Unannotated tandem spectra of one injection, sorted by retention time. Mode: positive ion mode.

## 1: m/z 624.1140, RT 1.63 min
270.028=5
385.070=13
393.970=4
429.060=4
447.072=6
475.993=5
540.005=11
558.016=5
622.029=100

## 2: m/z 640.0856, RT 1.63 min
134.059=6
205.990=8
224.000=6
249.978=7
267.990=14
381.037=7
383.031=80
384.034=18
401.038=16
402.042=6
409.012=6
427.022=52
428.023=15
443.036=7
444.027=14
445.032=100
446.034=27
463.040=7

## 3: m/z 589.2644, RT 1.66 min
127.084=7
155.081=15
156.082=5
157.096=10
203.102=64
204.103=7
205.099=10
233.098=9
242.111=7
256.134=5
260.124=34
268.081=5
300.096=16
339.165=5
357.175=100
358.178=15
359.182=6
398.128=5

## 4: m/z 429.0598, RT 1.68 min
120.082=18
128.069=17
132.081=20
136.040=22
154.045=17
164.035=17
178.050=22
185.090=17
208.030=37
208.058=30
215.138=100
216.030=20
216.140=20
226.037=32
252.018=16
266.056=80
343.160=20
344.167=19

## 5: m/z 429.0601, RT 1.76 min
132.100=24
136.078=23
168.053=22
173.122=23
178.050=24
190.016=30
201.086=21
208.026=50
214.051=22
215.137=100
226.041=26
234.015=32
236.095=23
252.020=23
266.060=35
270.032=23
321.049=29
373.164=25

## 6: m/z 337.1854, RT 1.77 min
137.069=18
143.070=19
162.049=19
165.065=31
166.069=25
177.996=45
178.054=18
183.077=35
195.973=19
205.990=100
206.992=18
210.099=19
219.991=18
224.001=85
242.007=21
243.081=18
267.989=64
286.001=21

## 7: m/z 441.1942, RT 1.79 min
97.028=11
120.080=10
136.037=17
156.080=24
178.049=13
180.087=37
220.122=13
224.000=15
244.107=12
245.185=100
247.105=32
247.186=10
249.981=10
285.144=13
312.030=19
340.028=11
383.034=19
427.021=15

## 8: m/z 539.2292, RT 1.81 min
160.078=4
161.040=4
196.058=10
197.058=5
199.181=5
240.131=5
260.092=4
298.089=4
299.089=6
319.134=5
347.066=5
347.088=5
347.132=4
359.164=5
377.164=5
440.150=8
479.204=8
539.229=100

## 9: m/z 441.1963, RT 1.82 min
97.029=7
132.100=8
136.038=8
156.078=15
174.090=10
178.050=15
180.086=35
181.090=8
196.060=8
199.176=17
203.092=9
208.057=8
230.077=8
245.184=100
245.221=8
246.186=20
267.990=9
383.034=15

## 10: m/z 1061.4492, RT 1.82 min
97.028=12
113.058=6
143.069=100
144.074=9
145.048=11
155.069=5
157.085=6
161.078=5
173.078=9
185.080=29
203.091=66
204.096=5
221.101=49
222.106=5
243.122=9
279.142=20
383.155=9
441.194=7

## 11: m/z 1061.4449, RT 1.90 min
97.028=10
113.059=5
127.039=6
143.069=100
144.072=6
155.069=4
161.081=5
163.060=5
173.080=9
185.079=28
203.090=73
204.095=7
221.102=57
243.120=9
279.142=19
280.144=5
383.151=14
441.196=5

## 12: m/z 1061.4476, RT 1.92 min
97.028=19
113.058=11
127.037=11
143.070=100
144.073=17
145.048=8
167.067=8
173.081=8
185.080=36
203.090=78
204.093=9
221.101=71
243.125=8
279.144=34
280.146=7
325.108=8
383.153=13
441.194=9

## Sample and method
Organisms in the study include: Homo sapiens, Rattus norvegicus
Instrument: maXis
Preparation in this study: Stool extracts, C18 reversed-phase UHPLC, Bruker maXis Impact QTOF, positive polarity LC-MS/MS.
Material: stool
Method: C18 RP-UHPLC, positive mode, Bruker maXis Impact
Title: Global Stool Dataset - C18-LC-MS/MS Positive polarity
